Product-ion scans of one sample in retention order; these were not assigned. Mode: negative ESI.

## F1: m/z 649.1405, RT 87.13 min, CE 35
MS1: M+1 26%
peak_list <- data.frame(mzs = c(215.1775, 268.0993, 409.3395, 431.2438, 434.5068, 475.4421, 493.0389, 561.6508, 564.6805, 584.9561, 594.2372, 595.4038, 601.5390, 603.6116, 605.3762, 629.3434, 631.3214, 632.8940),
  intensities = c(3, 2, 4, 3, 3, 5, 7, 3, 3, 4, 3, 6, 5, 22, 100, 8, 3, 8))

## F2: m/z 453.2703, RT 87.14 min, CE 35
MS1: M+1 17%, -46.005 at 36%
peak_list <- data.frame(mzs = c(407.4096, 435.1106),
  intensities = c(100, 5))

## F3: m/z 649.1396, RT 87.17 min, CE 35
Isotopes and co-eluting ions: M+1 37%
peak_list <- data.frame(mzs = c(209.0448, 242.1800, 312.1067, 317.0823, 327.1508, 379.2930, 397.3250, 473.7324, 489.3432, 509.3803, 537.5324, 546.2692, 580.9747, 585.5709, 592.8372, 600.4133, 605.2146, 612.3631, 619.1559, 620.9374, 630.4508, 631.5273),
  intensities = c(4, 3, 4, 4, 6, 5, 3, 5, 11, 7, 5, 5, 5, 4, 8, 5, 100, 29, 5, 6, 23, 16))

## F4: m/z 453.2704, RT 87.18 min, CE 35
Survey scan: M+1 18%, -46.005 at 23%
peak_list <- data.frame(mzs = c(407.3322, 435.1229),
  intensities = c(100, 6))

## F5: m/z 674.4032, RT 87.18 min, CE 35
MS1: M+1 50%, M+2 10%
peak_list <- data.frame(mzs = c(203.9353, 215.1886, 279.2135, 412.4196, 471.6832, 476.4890, 482.3141, 497.2073, 605.9346, 628.2261, 630.2334, 656.3938, 667.5298, 672.5930),
  intensities = c(4, 66, 100, 3, 2, 18, 2, 2, 6, 13, 11, 14, 3, 4))

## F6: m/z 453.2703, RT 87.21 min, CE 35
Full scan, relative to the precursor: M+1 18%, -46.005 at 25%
peak_list <- data.frame(mzs = c(407.4394, 435.0115),
  intensities = c(100, 5))

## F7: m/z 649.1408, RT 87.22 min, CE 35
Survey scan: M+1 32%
peak_list <- data.frame(mzs = c(231.0822, 375.7473, 415.9736, 441.4756, 447.9584, 477.5470, 495.7013, 516.5540, 581.1381, 585.3520, 588.7039, 605.2867, 613.7291, 617.3112, 621.3992, 630.6255, 631.9133),
  intensities = c(3, 2, 5, 6, 2, 4, 5, 4, 3, 15, 4, 100, 5, 5, 5, 13, 3))

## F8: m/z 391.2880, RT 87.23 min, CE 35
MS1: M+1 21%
peak_list <- data.frame(mzs = c(276.1378, 327.3947, 336.2550, 337.2893, 345.1787, 347.3887, 373.2486, 374.2924),
  intensities = c(5, 21, 2, 4, 100, 4, 23, 3))

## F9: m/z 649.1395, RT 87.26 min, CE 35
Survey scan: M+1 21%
peak_list <- data.frame(mzs = c(296.2106, 337.1859, 367.2959, 402.9182, 437.7268, 454.9513, 462.2956, 475.3178, 497.5073, 555.2455, 564.7337, 569.5009, 595.5201, 602.9100, 605.2070, 605.8401, 612.5588, 613.4816, 617.9037, 631.0438, 631.7903, 640.7910),
  intensities = c(3, 5, 6, 3, 3, 4, 2, 7, 3, 3, 3, 3, 10, 8, 100, 3, 14, 10, 3, 14, 3, 5))

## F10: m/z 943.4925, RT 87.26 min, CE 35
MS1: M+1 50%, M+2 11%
peak_list <- data.frame(mzs = c(287.1625, 397.3709, 525.2468, 592.5406, 723.6905, 780.5067, 820.4384, 823.3733, 871.5292, 881.9049, 884.4642, 889.2838, 897.3503, 907.6360, 924.3024, 925.8611, 926.9615, 938.6208),
  intensities = c(36, 22, 7, 16, 80, 22, 6, 22, 45, 27, 14, 63, 97, 100, 81, 65, 52, 14))

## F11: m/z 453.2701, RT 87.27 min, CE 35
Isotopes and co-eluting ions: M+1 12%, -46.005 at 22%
peak_list <- data.frame(mzs = c(382.9467, 407.3298, 435.0159),
  intensities = c(2, 100, 5))

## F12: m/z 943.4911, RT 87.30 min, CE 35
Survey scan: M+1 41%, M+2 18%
peak_list <- data.frame(mzs = c(602.9432, 612.5508, 631.4178, 633.5762, 664.3549, 669.5352, 807.1730, 809.2297, 811.4893, 833.1047, 849.5812, 853.2067, 869.2535, 879.1877, 880.7183, 897.4987, 899.3508, 915.3947, 925.5843, 928.2222),
  intensities = c(22, 31, 74, 14, 38, 35, 24, 22, 64, 48, 38, 14, 55, 58, 54, 88, 100, 10, 69, 20))

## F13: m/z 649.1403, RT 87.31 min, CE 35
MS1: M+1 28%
peak_list <- data.frame(mzs = c(319.1847, 411.3775, 471.3193, 492.3759, 497.0073, 507.3238, 513.4838, 516.5360, 556.8633, 560.5277, 564.6976, 574.5716, 575.5768, 580.9816, 601.5064, 603.1855, 605.2313, 605.8638, 613.2584, 629.2193, 630.6121, 631.8507),
  intensities = c(3, 4, 2, 3, 3, 4, 2, 4, 7, 4, 3, 4, 5, 5, 10, 3, 100, 3, 4, 2, 4, 3))

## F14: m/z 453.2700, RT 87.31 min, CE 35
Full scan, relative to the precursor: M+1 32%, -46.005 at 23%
peak_list <- data.frame(mzs = c(407.3954, 435.0827),
  intensities = c(100, 9))

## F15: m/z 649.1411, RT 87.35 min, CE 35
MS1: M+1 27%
peak_list <- data.frame(mzs = c(199.0035, 305.1929, 330.3161, 359.8844, 437.3603, 478.5350, 480.2986, 503.5207, 512.9189, 551.5458, 587.7037, 594.6619, 595.4656, 603.4182, 605.3591, 607.3757, 613.4659, 621.7155, 630.6024, 631.4363),
  intensities = c(3, 2, 3, 4, 2, 3, 3, 2, 2, 3, 3, 4, 2, 4, 100, 2, 2, 3, 9, 12))

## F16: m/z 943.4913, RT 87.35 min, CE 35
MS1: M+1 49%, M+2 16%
peak_list <- data.frame(mzs = c(311.3588, 377.4553, 585.4061, 619.6993, 653.2842, 767.1119, 774.1913, 775.3360, 825.7115, 834.7307, 851.0555, 853.4096, 860.8030, 874.6368, 883.5455, 889.4111, 896.5999, 897.4494, 899.5178, 907.6986, 925.8786),
  intensities = c(56, 6, 13, 14, 14, 16, 22, 28, 33, 48, 37, 68, 13, 43, 16, 24, 61, 99, 62, 9, 100))

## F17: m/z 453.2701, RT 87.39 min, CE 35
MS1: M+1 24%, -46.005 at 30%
peak_list <- data.frame(mzs = c(407.3381, 435.0049),
  intensities = c(100, 5))

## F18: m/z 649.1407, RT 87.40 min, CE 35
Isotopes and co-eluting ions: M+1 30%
peak_list <- data.frame(mzs = c(187.2147, 295.3573, 331.3319, 357.0626, 391.3450, 448.2126, 467.1602, 523.6151, 585.6417, 587.7608, 590.9406, 594.8403, 595.7319, 602.0527, 603.1738, 603.7947, 605.3354, 621.5609, 631.7275),
  intensities = c(2, 8, 5, 2, 3, 4, 2, 7, 4, 11, 4, 4, 4, 2, 2, 2, 100, 4, 4))

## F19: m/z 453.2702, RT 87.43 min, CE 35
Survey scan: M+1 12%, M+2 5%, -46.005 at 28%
peak_list <- data.frame(mzs = c(407.3550, 434.7902, 435.3948),
  intensities = c(100, 2, 3))

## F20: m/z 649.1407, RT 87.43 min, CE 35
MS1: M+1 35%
peak_list <- data.frame(mzs = c(295.3601, 296.0547, 312.1707, 375.3235, 377.3798, 395.3013, 443.1323, 449.3382, 455.3994, 458.0903, 507.4399, 565.2337, 571.4029, 583.8033, 594.8008, 595.6324, 602.9404, 605.2921, 612.8743, 614.4061, 629.9859, 631.1756),
  intensities = c(5, 3, 3, 2, 3, 2, 6, 3, 5, 4, 2, 6, 3, 6, 7, 3, 10, 100, 6, 4, 6, 13))

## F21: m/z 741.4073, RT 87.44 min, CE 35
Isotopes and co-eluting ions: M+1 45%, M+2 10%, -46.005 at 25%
peak_list <- data.frame(mzs = c(312.1663, 342.0964, 381.1614, 387.4588, 413.4814, 463.2540, 505.2884, 612.8193, 621.7247, 637.1280, 640.5568, 661.4019, 663.4533, 677.1977, 693.3676, 694.1103, 695.3658, 697.1492, 705.7152, 720.9962, 723.5571, 725.0355),
  intensities = c(7, 8, 10, 10, 12, 13, 25, 24, 9, 15, 12, 9, 7, 19, 7, 28, 100, 41, 48, 10, 10, 10))

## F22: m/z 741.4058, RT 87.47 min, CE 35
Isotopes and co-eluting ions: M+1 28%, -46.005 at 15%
peak_list <- data.frame(mzs = c(227.2137, 249.2046, 254.8911, 274.1323, 340.3105, 399.2847, 468.1648, 505.4777, 577.4196, 585.9080, 601.4045, 609.0127, 657.0968, 667.4143, 678.7676, 687.2485, 695.4166, 696.2900, 705.2075, 718.1375, 723.2079, 725.4225),
  intensities = c(8, 23, 16, 6, 10, 5, 6, 81, 18, 7, 8, 12, 37, 10, 51, 12, 100, 11, 26, 24, 25, 5))

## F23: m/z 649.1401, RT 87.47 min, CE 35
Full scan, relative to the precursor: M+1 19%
peak_list <- data.frame(mzs = c(295.9475, 309.1207, 347.1353, 381.3044, 462.3559, 474.2563, 533.3194, 547.2427, 549.6240, 569.3496, 572.2601, 580.4018, 594.7841, 599.4452, 603.0173, 603.6781, 604.5988, 605.2748, 630.6920, 631.6036, 632.6114, 640.0515),
  intensities = c(5, 6, 5, 5, 5, 5, 4, 10, 5, 7, 5, 5, 5, 6, 25, 14, 9, 100, 4, 9, 6, 7))

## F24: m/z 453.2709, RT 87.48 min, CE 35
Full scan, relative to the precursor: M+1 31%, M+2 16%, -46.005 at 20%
peak_list <- data.frame(mzs = c(407.3127, 435.1919),
  intensities = c(100, 6))

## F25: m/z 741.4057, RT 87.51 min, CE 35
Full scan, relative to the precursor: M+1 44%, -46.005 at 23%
peak_list <- data.frame(mzs = c(277.2629, 383.3635, 427.1752, 461.4650, 462.8975, 491.2441, 505.0481, 505.6534, 533.2007, 542.6964, 595.4293, 602.1837, 633.5508, 659.0775, 677.6628, 678.4680, 694.4686, 695.5584, 697.1017, 697.8601, 711.2905, 723.2656),
  intensities = c(11, 23, 15, 24, 31, 12, 54, 22, 16, 11, 13, 11, 36, 14, 13, 11, 17, 100, 37, 18, 12, 49))

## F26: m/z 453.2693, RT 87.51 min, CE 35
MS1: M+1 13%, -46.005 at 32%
peak_list <- data.frame(mzs = c(407.3110, 434.8428),
  intensities = c(100, 4))

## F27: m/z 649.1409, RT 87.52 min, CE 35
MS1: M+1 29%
peak_list <- data.frame(mzs = c(273.2181, 295.3073, 306.7979, 340.3898, 367.9749, 407.2519, 422.2310, 447.2859, 454.2189, 483.9071, 491.5519, 522.4780, 524.5461, 549.2411, 575.0754, 591.4616, 602.6415, 605.1753, 616.4597, 617.7721, 630.7867, 633.4176),
  intensities = c(5, 7, 8, 10, 10, 6, 5, 11, 8, 4, 4, 6, 8, 6, 6, 5, 6, 100, 4, 4, 26, 23))

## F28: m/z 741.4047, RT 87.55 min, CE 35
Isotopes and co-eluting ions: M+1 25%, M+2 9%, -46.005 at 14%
peak_list <- data.frame(mzs = c(250.2005, 277.1725, 443.0287, 505.4486, 513.3112, 523.3563, 582.5290, 593.2422, 649.3174, 656.1375, 657.3508, 658.1581, 676.8628, 678.5057, 695.3100, 696.0869, 696.8924, 697.6939, 723.1172, 724.0243, 726.6248, 733.4269),
  intensities = c(3, 7, 5, 56, 9, 3, 7, 4, 5, 16, 5, 13, 5, 11, 100, 8, 8, 3, 11, 8, 6, 13))

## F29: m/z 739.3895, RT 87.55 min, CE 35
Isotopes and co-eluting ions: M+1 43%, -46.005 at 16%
peak_list <- data.frame(mzs = c(249.1267, 272.1718, 325.1653, 426.3434, 461.2055, 649.9705, 693.4225, 720.6428, 721.8216),
  intensities = c(11, 3, 2, 3, 8, 5, 100, 5, 8))

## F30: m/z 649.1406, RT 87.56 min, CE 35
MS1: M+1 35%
peak_list <- data.frame(mzs = c(275.1223, 277.1032, 281.3138, 283.0548, 352.2040, 353.1725, 368.1547, 425.4778, 433.3978, 462.7135, 487.1100, 526.3007, 557.3446, 576.3908, 593.6011, 603.4158, 605.2884, 631.3544),
  intensities = c(2, 4, 3, 3, 4, 6, 3, 2, 2, 3, 4, 2, 4, 2, 3, 3, 100, 7))

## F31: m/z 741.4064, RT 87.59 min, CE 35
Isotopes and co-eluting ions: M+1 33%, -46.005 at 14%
peak_list <- data.frame(mzs = c(410.9207, 429.1295, 437.2859, 442.8493, 457.5342, 459.1000, 489.1380, 505.3664, 511.4792, 542.5434, 560.8370, 574.5690, 621.4099, 654.2852, 659.3530, 677.2233, 678.4741, 679.3867, 695.3670, 697.0110, 704.6826, 723.4421),
  intensities = c(4, 3, 9, 6, 15, 4, 9, 20, 8, 10, 3, 8, 8, 2, 5, 13, 22, 4, 100, 7, 21, 9))

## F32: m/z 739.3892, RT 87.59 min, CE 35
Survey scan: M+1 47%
peak_list <- data.frame(mzs = c(461.3347, 465.4964, 466.1603, 605.6022, 693.4348, 695.4218, 701.5042, 702.8802, 720.7748),
  intensities = c(11, 2, 3, 2, 100, 3, 2, 5, 2))

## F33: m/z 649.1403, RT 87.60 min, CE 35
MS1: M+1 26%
peak_list <- data.frame(mzs = c(199.0067, 308.3152, 321.0335, 365.1604, 393.4648, 396.8970, 410.2247, 493.7368, 557.1250, 571.1110, 580.0154, 585.4835, 586.2537, 602.3884, 603.3152, 604.4361, 605.3541, 610.3392, 611.7315, 612.5110, 629.9129, 631.4088),
  intensities = c(5, 4, 9, 9, 5, 5, 5, 7, 8, 5, 11, 6, 6, 7, 7, 6, 100, 5, 5, 8, 11, 10))

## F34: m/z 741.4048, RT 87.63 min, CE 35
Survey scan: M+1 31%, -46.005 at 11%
peak_list <- data.frame(mzs = c(250.2808, 361.2242, 387.2946, 389.4042, 415.4435, 461.2735, 505.4603, 512.8852, 595.4396, 599.2347, 656.8563, 665.4783, 669.3203, 678.3599, 679.3845, 694.8503, 695.5714, 697.3740, 703.7758, 705.8407, 723.4348, 739.8851),
  intensities = c(13, 12, 11, 8, 8, 18, 68, 14, 13, 9, 22, 7, 10, 13, 17, 34, 100, 12, 19, 8, 34, 19))

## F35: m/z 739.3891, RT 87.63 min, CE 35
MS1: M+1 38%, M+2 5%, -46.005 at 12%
peak_list <- data.frame(mzs = c(249.2004, 254.0697, 424.0756, 442.9145, 453.0363, 461.2903, 466.4758, 693.4146, 695.3092, 715.9835),
  intensities = c(5, 2, 2, 2, 4, 3, 8, 100, 4, 3))

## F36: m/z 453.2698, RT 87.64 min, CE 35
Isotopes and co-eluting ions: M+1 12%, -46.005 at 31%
peak_list <- data.frame(mzs = c(255.2749, 407.4149, 434.8192),
  intensities = c(2, 100, 4))

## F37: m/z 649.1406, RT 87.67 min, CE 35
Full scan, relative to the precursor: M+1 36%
peak_list <- data.frame(mzs = c(277.2897, 291.3622, 352.2007, 401.4725, 461.3802, 481.4022, 492.4948, 533.2679, 556.6360, 567.5763, 569.2874, 585.2099, 586.6174, 594.4651, 596.5402, 605.2264, 611.2120, 618.2774, 630.5162, 631.3372),
  intensities = c(9, 2, 3, 5, 5, 7, 2, 6, 3, 2, 2, 6, 2, 3, 2, 100, 6, 3, 5, 7))

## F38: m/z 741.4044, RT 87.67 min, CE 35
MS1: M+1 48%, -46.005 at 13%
peak_list <- data.frame(mzs = c(249.2906, 250.2416, 252.0680, 296.8954, 370.0143, 385.2332, 411.2569, 444.3689, 505.4063, 571.5152, 581.4875, 583.5524, 601.3835, 603.3710, 621.5466, 641.2031, 667.3135, 681.6481, 683.4684, 695.3842, 697.2987, 723.6953),
  intensities = c(21, 9, 9, 5, 12, 10, 7, 8, 100, 6, 7, 11, 12, 6, 6, 19, 12, 6, 16, 39, 63, 8))

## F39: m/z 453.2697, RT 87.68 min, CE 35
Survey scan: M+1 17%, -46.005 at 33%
peak_list <- data.frame(mzs = c(407.4336, 434.6888),
  intensities = c(100, 2))

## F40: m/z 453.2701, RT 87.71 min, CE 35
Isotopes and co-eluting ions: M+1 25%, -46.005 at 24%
peak_list <- data.frame(mzs = c(407.3499, 435.1844),
  intensities = c(100, 5))

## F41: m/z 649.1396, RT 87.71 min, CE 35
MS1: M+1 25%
peak_list <- data.frame(mzs = c(323.2290, 333.2411, 351.0164, 353.2230, 384.4363, 433.2905, 437.0614, 475.0800, 476.1667, 501.5095, 523.3627, 530.4573, 547.5559, 550.4537, 557.3478, 589.1727, 603.3028, 605.1167, 607.2647, 613.0525, 616.4227, 631.1917),
  intensities = c(4, 10, 12, 3, 2, 3, 5, 4, 3, 2, 3, 2, 4, 8, 3, 10, 12, 100, 3, 10, 5, 36))

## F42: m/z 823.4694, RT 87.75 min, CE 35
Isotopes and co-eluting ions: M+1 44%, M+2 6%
peak_list <- data.frame(mzs = c(397.2073, 405.4702, 415.3900, 545.2438, 567.3328, 585.3182, 643.5117, 661.6328, 779.4414, 786.8333, 801.5939, 805.4756),
  intensities = c(4, 5, 3, 3, 37, 100, 6, 3, 3, 4, 3, 7))

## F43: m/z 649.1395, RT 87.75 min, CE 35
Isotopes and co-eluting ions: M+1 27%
peak_list <- data.frame(mzs = c(277.0938, 280.1996, 307.0126, 337.2921, 343.2632, 382.1586, 385.2797, 388.1287, 433.3459, 542.4090, 565.4069, 571.1282, 584.9980, 586.7752, 587.9211, 604.5059, 605.1758, 610.5085, 611.6588, 613.2639, 629.2094, 631.5162),
  intensities = c(5, 2, 3, 2, 7, 3, 3, 5, 4, 5, 3, 5, 6, 10, 5, 5, 100, 4, 2, 9, 3, 5))

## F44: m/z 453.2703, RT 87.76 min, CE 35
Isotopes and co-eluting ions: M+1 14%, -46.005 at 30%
peak_list <- data.frame(mzs = c(407.3626, 435.0716),
  intensities = c(100, 4))

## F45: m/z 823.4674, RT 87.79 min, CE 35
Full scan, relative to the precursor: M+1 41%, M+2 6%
peak_list <- data.frame(mzs = c(261.2966, 391.1812, 397.2123, 405.2719, 415.2222, 549.5721, 567.3439, 585.3597, 643.5510, 718.8943, 772.6443, 776.5887, 786.6772, 805.5568),
  intensities = c(2, 2, 9, 4, 7, 3, 38, 100, 4, 3, 2, 2, 4, 13))

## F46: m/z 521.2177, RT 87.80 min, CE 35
peak_list <- data.frame(mzs = c(176.0889, 190.9750, 209.0000, 213.1691, 227.1640, 235.1533, 254.0856, 284.1938, 285.2704, 399.0146, 433.4574, 434.3297, 461.2620, 467.2486, 476.1689, 477.3740, 485.3085, 493.1105, 502.4728, 503.4866, 504.4897, 505.7060),
  intensities = c(37, 37, 14, 14, 16, 100, 11, 22, 80, 7, 31, 29, 8, 9, 10, 14, 7, 7, 40, 32, 16, 17))

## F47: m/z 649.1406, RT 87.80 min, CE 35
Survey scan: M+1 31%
peak_list <- data.frame(mzs = c(272.0987, 277.2944, 295.2030, 309.1439, 391.1819, 405.0981, 408.6987, 474.0615, 475.1237, 495.1890, 512.2647, 542.4037, 562.8401, 564.9715, 573.1821, 583.9824, 585.6536, 587.8438, 603.6232, 605.2757, 630.5831, 631.5833),
  intensities = c(8, 17, 7, 8, 6, 5, 4, 7, 9, 4, 5, 5, 6, 6, 5, 6, 7, 5, 9, 100, 14, 11))

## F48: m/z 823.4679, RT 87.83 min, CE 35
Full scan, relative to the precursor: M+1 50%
peak_list <- data.frame(mzs = c(255.2490, 261.3160, 397.1811, 415.2932, 567.2539, 585.3757, 643.7135, 787.4714, 804.5788, 805.6373),
  intensities = c(2, 2, 13, 6, 28, 100, 7, 4, 3, 12))

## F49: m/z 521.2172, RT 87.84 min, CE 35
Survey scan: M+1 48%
peak_list <- data.frame(mzs = c(163.9906, 176.0535, 191.0753, 192.9978, 209.1374, 235.1224, 255.2122, 270.2128, 284.0955, 285.2198, 313.1910, 325.2115, 327.2421, 399.0623, 433.2074, 465.5400, 467.3143, 475.3630, 477.4547, 502.2415, 503.3829, 505.4323),
  intensities = c(8, 24, 24, 12, 31, 100, 9, 23, 23, 68, 12, 6, 11, 7, 14, 9, 9, 10, 11, 19, 30, 10))

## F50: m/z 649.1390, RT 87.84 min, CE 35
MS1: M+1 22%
peak_list <- data.frame(mzs = c(193.0180, 353.1157, 372.7844, 406.6605, 407.2841, 420.0728, 464.2264, 481.2233, 503.7288, 505.8849, 528.6744, 540.4428, 556.4660, 572.4794, 581.3045, 587.5599, 603.6190, 605.2953, 616.3331, 626.4264, 630.6760, 631.4229),
  intensities = c(4, 11, 2, 4, 3, 4, 4, 6, 5, 4, 2, 4, 3, 2, 5, 3, 3, 100, 11, 6, 3, 11))

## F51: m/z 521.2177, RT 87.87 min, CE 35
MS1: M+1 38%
peak_list <- data.frame(mzs = c(148.0413, 165.1021, 176.0708, 177.0902, 191.0620, 193.0160, 209.1663, 213.1734, 235.0849, 270.1978, 284.0980, 285.2526, 311.3094, 326.1982, 416.3442, 433.2841, 434.2642, 465.4114, 477.3380, 502.5478, 503.4595, 505.4607),
  intensities = c(7, 6, 25, 6, 47, 6, 42, 8, 100, 16, 30, 65, 14, 12, 6, 6, 8, 16, 23, 34, 19, 9))

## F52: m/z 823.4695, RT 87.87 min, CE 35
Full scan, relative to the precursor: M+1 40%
peak_list <- data.frame(mzs = c(391.3073, 397.3514, 405.2891, 415.2078, 489.3362, 545.1918, 567.2912, 585.4001, 643.2501, 683.3712, 786.7524, 805.5329, 806.5124),
  intensities = c(3, 4, 6, 8, 2, 4, 44, 100, 5, 4, 5, 9, 2))

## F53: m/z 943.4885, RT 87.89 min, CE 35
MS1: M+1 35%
peak_list <- data.frame(mzs = c(318.3190, 443.2798, 619.3100, 628.1486, 647.2282, 657.7576, 661.0637, 667.3045, 683.5295, 730.6323, 778.2986, 859.1741, 882.2744, 884.3806, 896.7249, 897.5353, 899.4899, 907.5239, 924.5295, 925.4266),
  intensities = c(28, 15, 30, 53, 23, 34, 36, 32, 12, 5, 6, 13, 28, 40, 21, 100, 34, 39, 13, 16))

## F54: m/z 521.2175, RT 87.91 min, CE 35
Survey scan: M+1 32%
peak_list <- data.frame(mzs = c(176.0661, 191.1163, 192.8880, 209.0755, 212.0956, 227.2841, 234.9921, 269.0749, 270.2514, 284.1099, 285.3046, 311.3459, 313.0995, 326.0206, 433.3033, 434.1087, 476.3391, 477.2698, 483.0909, 502.5904, 503.4901, 504.5244),
  intensities = c(18, 40, 5, 6, 5, 6, 100, 13, 13, 20, 72, 11, 6, 6, 7, 6, 6, 10, 5, 18, 19, 11))

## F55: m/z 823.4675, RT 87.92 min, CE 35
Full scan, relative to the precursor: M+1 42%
peak_list <- data.frame(mzs = c(397.1906, 405.4169, 415.1983, 537.5455, 549.1617, 567.3629, 585.3861, 642.6120, 643.7071, 776.5240, 787.7619, 805.3934),
  intensities = c(8, 3, 6, 3, 4, 37, 100, 3, 2, 7, 2, 15))

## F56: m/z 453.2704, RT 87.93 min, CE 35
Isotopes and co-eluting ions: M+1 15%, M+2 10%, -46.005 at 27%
peak_list <- data.frame(mzs = c(407.4235, 435.0903),
  intensities = c(100, 2))

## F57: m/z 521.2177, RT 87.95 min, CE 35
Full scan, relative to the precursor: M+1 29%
peak_list <- data.frame(mzs = c(163.9492, 175.9315, 176.9731, 191.1091, 193.0457, 208.9554, 213.1515, 227.0949, 235.1210, 269.2073, 270.2007, 284.1346, 285.1638, 311.2501, 327.3419, 467.5327, 477.2803, 485.1771, 493.2256, 502.4014, 503.5305, 504.6055),
  intensities = c(15, 26, 13, 53, 7, 31, 8, 8, 100, 8, 28, 26, 86, 14, 8, 11, 28, 7, 6, 18, 23, 8))

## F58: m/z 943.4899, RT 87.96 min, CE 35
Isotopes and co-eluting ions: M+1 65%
peak_list <- data.frame(mzs = c(293.0936, 356.1223, 530.7274, 611.7036, 653.5402, 701.5546, 714.5347, 721.3350, 749.4105, 813.7138, 872.2354, 883.1179, 897.3097, 898.3926, 924.9274, 925.7474),
  intensities = c(21, 28, 46, 50, 34, 14, 63, 38, 33, 43, 100, 44, 55, 34, 25, 62))

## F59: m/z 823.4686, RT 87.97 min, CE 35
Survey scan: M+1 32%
peak_list <- data.frame(mzs = c(404.8969, 545.3717, 549.0688, 563.4916, 567.4238, 585.3336, 601.8441, 621.2778, 776.9057, 783.4773, 786.6963, 788.5186, 805.3830),
  intensities = c(5, 6, 4, 3, 15, 100, 3, 2, 5, 5, 4, 4, 4))

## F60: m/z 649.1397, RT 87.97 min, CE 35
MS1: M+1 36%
peak_list <- data.frame(mzs = c(233.1321, 297.3206, 297.9263, 308.2999, 311.2333, 362.8656, 367.1644, 449.4795, 529.5193, 567.0621, 581.4625, 600.1342, 603.3217, 605.2375, 605.8876, 606.6988, 613.7376, 627.2454, 631.1315, 634.3527),
  intensities = c(5, 7, 4, 4, 4, 2, 5, 5, 5, 2, 2, 3, 11, 100, 2, 2, 2, 3, 15, 4))

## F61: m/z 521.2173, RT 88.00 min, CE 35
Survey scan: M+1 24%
peak_list <- data.frame(mzs = c(176.0080, 177.0915, 191.1120, 193.1458, 209.1341, 214.9776, 227.0140, 235.1141, 270.2203, 284.1028, 285.1368, 311.3161, 423.1425, 433.2151, 458.9520, 467.3787, 476.4062, 477.2995, 485.4365, 502.4626, 503.4043, 506.4365),
  intensities = c(17, 7, 33, 6, 21, 8, 9, 100, 19, 32, 82, 12, 9, 13, 11, 29, 8, 26, 5, 25, 23, 8))

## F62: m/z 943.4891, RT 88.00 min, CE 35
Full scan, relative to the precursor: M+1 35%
peak_list <- data.frame(mzs = c(370.1859, 397.2606, 569.1196, 571.2586, 611.4802, 619.4484, 620.5816, 664.4781, 700.1378, 757.0493, 765.7635, 882.1369, 892.5568, 897.9459, 924.3593, 925.6538),
  intensities = c(9, 24, 5, 23, 7, 8, 10, 25, 10, 14, 57, 5, 24, 11, 38, 100))

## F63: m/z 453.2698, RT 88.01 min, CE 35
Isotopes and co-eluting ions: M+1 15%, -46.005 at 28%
peak_list <- data.frame(mzs = c(407.3519, 435.1431),
  intensities = c(100, 7))

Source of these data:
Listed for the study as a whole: Petroselinum crispum, blank sample
Instrument: LTQ-FT (Thermo Fisher Scientific)
Sample: organism: Petroselinum crispum; treatment: cultivation shelf grown; tissue: shoot; cultivar: Paramount
Dataset: LC-MS analysis of parsley
Accession: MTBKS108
